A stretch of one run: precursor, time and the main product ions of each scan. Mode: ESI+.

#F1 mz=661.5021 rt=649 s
Top (50-100%): m/z 661.5021
High (15-50%): m/z 337.2364
Mid (4-15%): m/z 347.2577	338.2388
Low (0-4%): m/z 659.4890	658.4815	348.2605

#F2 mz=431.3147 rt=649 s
Top (50-100%): m/z 431.3191
Mid (4-15%): m/z 429.3293	149.0987	429.3859	216.1393	123.0466	375.2000	415.3451	377.2222	133.0678	121.0980	197.0103	376.2059	258.8538

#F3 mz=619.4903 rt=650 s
Top (50-100%): m/z 619.4926
High (15-50%): m/z 617.4738	321.2427
Mid (4-15%): m/z 616.4553	319.2197	137.0584	322.2470
Low (0-4%): m/z 184.0725	389.3526	152.1495	616.4145	617.3434	480.4786	519.4186

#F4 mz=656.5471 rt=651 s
Top (50-100%): m/z 337.2352
High (15-50%): m/z 297.2448	315.2577	347.2558	279.2324
Mid (4-15%): m/z 325.2767	338.2414	261.2210	361.2362	654.4293	123.1162	653.3423
Low (0-4%): m/z 316.2547	653.4301

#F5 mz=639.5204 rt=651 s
Top (50-100%): m/z 279.2323	297.2430	315.2569
High (15-50%): m/z 325.2765	639.5208	636.4892	261.2255	95.0834	173.1245	307.2614	262.2235	357.2132	637.4556	621.5156

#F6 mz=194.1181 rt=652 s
Top (50-100%): m/z 194.1161
High (15-50%): m/z 135.0449
Mid (4-15%): m/z 135.0249	166.0716	172.9741	170.9604	159.1110

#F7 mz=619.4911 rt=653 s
Top (50-100%): m/z 619.4943
High (15-50%): m/z 617.4799
Mid (4-15%): m/z 321.2434	617.4315	319.2189	616.5047	545.2575	186.0751	144.0637
Low (0-4%): m/z 139.1499	204.0879	458.2359	389.3475	329.3367

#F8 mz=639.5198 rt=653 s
Top (50-100%): m/z 297.2451	279.2338	315.2537	325.2752
High (15-50%): m/z 637.5112	261.2242	316.2563	637.4515	639.5255	307.2601	636.4703	137.1047	632.9510	346.2976

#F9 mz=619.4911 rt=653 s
Top (50-100%): m/z 619.4914
High (15-50%): m/z 617.4789
Mid (4-15%): m/z 321.2444	616.4586	616.4922	617.3962	531.4431
Low (0-4%): m/z 282.2852	202.1265	320.2348	322.2369	466.8016	155.1105	311.7257

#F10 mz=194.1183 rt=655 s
Top (50-100%): m/z 194.1194
Mid (4-15%): m/z 116.9565	176.0519	135.0415	133.0803	177.0865	176.0790	152.9674	176.1419

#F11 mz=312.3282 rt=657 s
Top (50-100%): m/z 312.3284
Mid (4-15%): m/z 256.2663	310.3117	184.8900	265.2556	83.0869	89.0650
Low (0-4%): m/z 81.0651	266.1912	259.8537	97.0947	113.0938	200.9834	203.0848

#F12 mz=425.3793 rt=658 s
Top (50-100%): m/z 425.3745
High (15-50%): m/z 173.1359	183.0460	301.2522	408.3908	215.1799	95.0875	81.0687	299.2324	187.1491	119.0875	113.1013	423.3613
Mid (4-15%): m/z 251.9742

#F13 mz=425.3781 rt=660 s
Top (50-100%): m/z 425.3811
High (15-50%): m/z 81.0666	133.0996	121.0999	189.1608	119.0838	215.1884	163.1474	179.1407	83.0823	191.1894	213.1613	367.3452	131.0830

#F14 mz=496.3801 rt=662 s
Top (50-100%): m/z 496.3827	300.2319
High (15-50%): m/z 301.2389	494.3496	480.3455	202.1273	218.1434
Mid (4-15%): m/z 355.2761	173.1037	234.1521	237.2346	230.1536	417.2259	420.3247

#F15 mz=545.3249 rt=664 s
Top (50-100%): m/z 545.3233
Mid (4-15%): m/z 543.3964	543.3644	165.0899	542.4263
Low (0-4%): m/z 543.4610	247.1903	386.2496	309.2108	348.1961	506.7147	542.3607	168.0949	500.3298

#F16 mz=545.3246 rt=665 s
Top (50-100%): m/z 545.3192
High (15-50%): m/z 543.3912
Mid (4-15%): m/z 165.0891	116.0679
Low (0-4%): m/z 360.2612	503.4837	321.2764	147.1188	317.0240	543.5150	236.1231	309.1650	363.2088	381.2821

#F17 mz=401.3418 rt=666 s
Top (50-100%): m/z 401.3447
Mid (4-15%): m/z 157.0992	399.2475	121.0979	293.2245	313.2809	384.3330	217.0887	248.1175	271.2084	385.3381	214.1675	83.0846	257.1488

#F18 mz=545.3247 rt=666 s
Top (50-100%): m/z 545.3231
Mid (4-15%): m/z 543.3849	165.0934	542.4302
Low (0-4%): m/z 215.1300	135.1257	528.3641	167.1066	201.1674	230.1468	342.2227	258.1833	542.5244	160.1121

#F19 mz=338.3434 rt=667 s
Top (50-100%): m/z 338.3448
High (15-50%): m/z 336.3165
Mid (4-15%): m/z 251.1245	124.0731	184.9635	161.1351	121.0406	196.0692	200.1718	83.0858	210.1627	206.1127

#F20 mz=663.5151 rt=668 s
Top (50-100%): m/z 663.5167	661.5018
High (15-50%): m/z 522.4916
Mid (4-15%): m/z 337.2318	660.4924	524.5078
Low (0-4%): m/z 523.4952	270.2871	312.2941	597.4146	121.0652	363.2478	570.0148	524.4523

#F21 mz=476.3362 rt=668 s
Top (50-100%): m/z 476.3349
High (15-50%): m/z 474.4344
Mid (4-15%): m/z 258.1914	473.3000	474.3535	457.3948	474.2768	327.1813	464.2672	246.0658	175.1484	365.1915	197.1186	143.0844

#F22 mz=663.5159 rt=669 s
Top (50-100%): m/z 663.5163	661.5048
High (15-50%): m/z 522.4907
Mid (4-15%): m/z 337.2386	660.4899	524.4974	523.4821	660.5478	597.4222	184.0740	252.2666	213.1241	245.1874
Low (0-4%): m/z 660.4429

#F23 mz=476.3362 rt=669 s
Top (50-100%): m/z 476.3354
Mid (4-15%): m/z 474.4299	137.0603	459.3681	473.3495	94.0706
Low (0-4%): m/z 175.0475	231.9795	317.6562	368.0347	342.1903	474.4623	136.1194	195.0821

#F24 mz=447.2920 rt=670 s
Top (50-100%): m/z 447.2894
High (15-50%): m/z 428.3663	165.0923
Mid (4-15%): m/z 427.3596	429.3678	445.3426	155.0150	445.4020	170.1797	389.2170	217.0403
Low (0-4%): m/z 390.2292	445.1974	166.0919

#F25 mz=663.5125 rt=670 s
Top (50-100%): m/z 661.5047	663.5141
High (15-50%): m/z 522.4899	523.4902	337.2442
Mid (4-15%): m/z 660.4913	661.4340	661.3295	660.4326	597.4133	659.5131	524.5119	128.1127	526.5303

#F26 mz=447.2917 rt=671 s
Top (50-100%): m/z 447.2863
High (15-50%): m/z 428.3650	165.0912
Mid (4-15%): m/z 445.3372	445.3587	183.0428	230.1598	155.0085	177.0928	122.0710	184.0790	430.3722	137.0601	445.2858

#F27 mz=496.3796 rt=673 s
Top (50-100%): m/z 494.3998	496.3796
High (15-50%): m/z 372.2524	480.3492
Mid (4-15%): m/z 300.2344	218.1537	270.2787	189.1139	481.3677	228.1415	291.1487	298.2792	286.2114	452.3088

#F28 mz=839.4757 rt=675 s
Top (50-100%): m/z 839.4770
Mid (4-15%): m/z 295.1529	567.3162	479.2640
Low (0-4%): m/z 383.1706	309.1673	751.4261	553.2995	480.2635	465.2498	281.1392	493.2755	296.1552	575.5055

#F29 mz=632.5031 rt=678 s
Top (50-100%): m/z 632.5073
Mid (4-15%): m/z 629.5003	629.4506	630.4990	494.4957	202.1236	629.3749	616.4797	630.4233	338.1764	137.0557	335.2150	495.4952	353.1904

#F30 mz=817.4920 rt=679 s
Top (50-100%): m/z 273.1692
High (15-50%): m/z 167.1052	184.0729	107.0857
Mid (4-15%): m/z 185.1144	274.1701	125.0958	527.3223	149.0980	799.4859	121.0985	528.3164	457.2794	168.1099

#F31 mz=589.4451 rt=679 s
Top (50-100%): m/z 589.4443
High (15-50%): m/z 301.1586	587.4291	145.0866
Mid (4-15%): m/z 281.0744	586.4548	293.2181	302.1587	572.4973	574.5344	193.0910	199.1339	284.2068	586.3837

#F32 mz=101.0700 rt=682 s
Top (50-100%): m/z 101.0682
High (15-50%): m/z 98.0069
Mid (4-15%): m/z 85.9946	83.0483	99.0063

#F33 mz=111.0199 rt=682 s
Top (50-100%): m/z 88.0033
High (15-50%): m/z 97.0092	100.0079	109.0209	88.9991	78.9952
Mid (4-15%): m/z 111.0203	83.9958	98.0145	101.0125

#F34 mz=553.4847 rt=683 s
Top (50-100%): m/z 553.4826
Mid (4-15%): m/z 95.0833	550.3956	177.1660	243.2166	195.1475	551.3666	109.0974	261.2256	534.5074	81.0661	135.1157	551.4055	123.1163

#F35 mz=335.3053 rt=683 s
Top (50-100%): m/z 335.3083	317.2988
High (15-50%): m/z 318.2960
Mid (4-15%): m/z 290.8484	135.0907	192.0451	193.1713	266.0629	317.2277	149.1102	225.0673	333.2791	230.8744	273.1761

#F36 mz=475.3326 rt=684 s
Top (50-100%): m/z 258.1873
Mid (4-15%): m/z 259.1896	473.3021	228.1394	215.1347	243.1668	475.3260	242.1570
Low (0-4%): m/z 229.1476	216.1387	200.1083	259.1600

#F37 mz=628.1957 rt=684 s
Top (50-100%): m/z 371.1046	355.0712	223.0660	299.0643	225.0450
High (15-50%): m/z 445.1195	372.1025	356.0733	285.0103	373.0939	281.0500	266.9997	282.0548	446.1235

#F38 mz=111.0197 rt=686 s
Top (50-100%): m/z 97.0090	100.0119	88.0021	78.9970
High (15-50%): m/z 106.0147	93.0003	89.0094
Mid (4-15%): m/z 97.1301	101.0096	91.0034	98.0023

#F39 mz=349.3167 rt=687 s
Top (50-100%): m/z 349.3177
High (15-50%): m/z 331.3156
Mid (4-15%): m/z 153.1020	347.1824	347.2611	332.1603	135.0940	97.1031	263.2671	328.9615	111.0466	136.0852	184.1500	347.3152

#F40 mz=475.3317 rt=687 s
Top (50-100%): m/z 258.1865
High (15-50%): m/z 259.1909	473.3048
Mid (4-15%): m/z 228.1383	243.1640	242.1568	215.1322	216.1366
Low (0-4%): m/z 214.1237	200.1095	230.1475	217.1503	202.1161

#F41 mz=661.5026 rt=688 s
Top (50-100%): m/z 661.5035
Mid (4-15%): m/z 659.4845
Low (0-4%): m/z 658.4951	659.5527	524.4023	659.4405	641.5298	658.5516	341.1577	657.8958	493.4988	658.5962	211.8012	295.0213

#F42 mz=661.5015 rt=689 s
Top (50-100%): m/z 661.5032
Mid (4-15%): m/z 659.4788
Low (0-4%): m/z 658.4622	337.2318	658.5922	395.1530	416.2320	574.9462	644.7477	658.5429	348.2890	96.0533	166.1479	612.7431

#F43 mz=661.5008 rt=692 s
Top (50-100%): m/z 661.5023
Mid (4-15%): m/z 658.4918	659.4932
Low (0-4%): m/z 658.5731	137.0604	122.1074	364.7248	185.9601	343.1464	135.1158	381.2360	359.2206	649.4672	658.4427

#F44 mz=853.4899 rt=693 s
Top (50-100%): m/z 853.4942
Mid (4-15%): m/z 309.1695	295.1562	479.2653	751.4299
Low (0-4%): m/z 383.1730	283.0194	567.3126	581.3366	765.4451	807.9994	465.2433	493.2793	377.2012

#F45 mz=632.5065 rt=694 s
Top (50-100%): m/z 632.5058
Mid (4-15%): m/z 202.1215	616.4745	338.1768	151.0762	366.2073	352.1937	306.1479	323.1617	629.5261	349.1773	571.3752	351.1865	207.0752

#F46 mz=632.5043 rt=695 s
Top (50-100%): m/z 632.5052
Mid (4-15%): m/z 616.4781	338.1762	202.1243	366.2059	630.5142	617.4796	630.4695
Low (0-4%): m/z 354.1940	307.1559	310.1478	147.1188	589.4416	629.4288

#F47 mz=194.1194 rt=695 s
Top (50-100%): m/z 194.1185
High (15-50%): m/z 135.0459
Mid (4-15%): m/z 108.0614	95.0873	112.0851	151.1156	135.0249	166.0950	153.9558

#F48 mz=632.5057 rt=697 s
Top (50-100%): m/z 632.5044
Mid (4-15%): m/z 338.1763	616.4844	104.1068	349.1775	217.1603	202.1234	151.0773	350.1780
Low (0-4%): m/z 322.1454	306.1507	324.1631	618.4828	334.1808

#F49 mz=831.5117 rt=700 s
Top (50-100%): m/z 273.1729	167.1082	287.1859
High (15-50%): m/z 149.0982	185.1206	184.0725
Mid (4-15%): m/z 541.3243	121.1010	527.3193	575.5076	471.3023	813.4771	125.0975	255.1593

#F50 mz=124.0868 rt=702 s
Top (50-100%): m/z 124.0866
Low (0-4%): m/z 115.9592

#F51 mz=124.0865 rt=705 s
Top (50-100%): m/z 124.0868
Mid (4-15%): m/z 115.9650	78.0320
Low (0-4%): m/z 116.9694	107.0565	83.0595

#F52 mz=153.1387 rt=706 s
Top (50-100%): m/z 153.1371
Mid (4-15%): m/z 115.9652	133.9716	116.9589

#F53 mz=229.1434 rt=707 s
Top (50-100%): m/z 97.1030	204.9634	204.1016
High (15-50%): m/z 202.8978

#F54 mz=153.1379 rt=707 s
Top (50-100%): m/z 153.1390
Mid (4-15%): m/z 97.1002	115.9622	111.0662	135.0876

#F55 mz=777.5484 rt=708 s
Top (50-100%): m/z 777.5491
Mid (4-15%): m/z 435.2695	365.2701	391.2869	480.2857	184.0690	436.2739	126.0230	462.2665
Low (0-4%): m/z 366.2680	773.5008	268.1781	481.2841	535.3059

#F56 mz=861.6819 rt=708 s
Top (50-100%): m/z 861.6804
Mid (4-15%): m/z 563.4281	184.0745	293.2100	591.4573	857.5344	858.5230	697.6644	264.2711	592.4698	283.0149
Low (0-4%): m/z 767.0887	289.1537	292.1225

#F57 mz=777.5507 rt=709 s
Top (50-100%): m/z 777.5488
High (15-50%): m/z 435.2739
Mid (4-15%): m/z 365.2673	480.2786	775.5723	391.2906	392.2937	366.2687	184.0773	775.6827
Low (0-4%): m/z 462.2614	238.2559	775.5112	126.0238

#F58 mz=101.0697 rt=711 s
Top (50-100%): m/z 101.0694
High (15-50%): m/z 98.0102
Mid (4-15%): m/z 88.0225	89.0001
Low (0-4%): m/z 91.0029

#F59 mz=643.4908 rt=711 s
Top (50-100%): m/z 643.4954
Mid (4-15%): m/z 641.4722	365.2705	640.6255	622.6229
Low (0-4%): m/z 640.4205	640.5161	366.2621	641.5919	530.4011	346.2433	264.2658	318.3020	578.5950

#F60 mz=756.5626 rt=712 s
Top (50-100%): m/z 756.5616	184.0739
Low (0-4%): m/z 185.0792	513.3336	754.0195	502.3311	753.5704	125.0851	754.5713	545.5641	429.3647

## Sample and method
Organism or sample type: Mus musculus
Instrument: maXis
Preparation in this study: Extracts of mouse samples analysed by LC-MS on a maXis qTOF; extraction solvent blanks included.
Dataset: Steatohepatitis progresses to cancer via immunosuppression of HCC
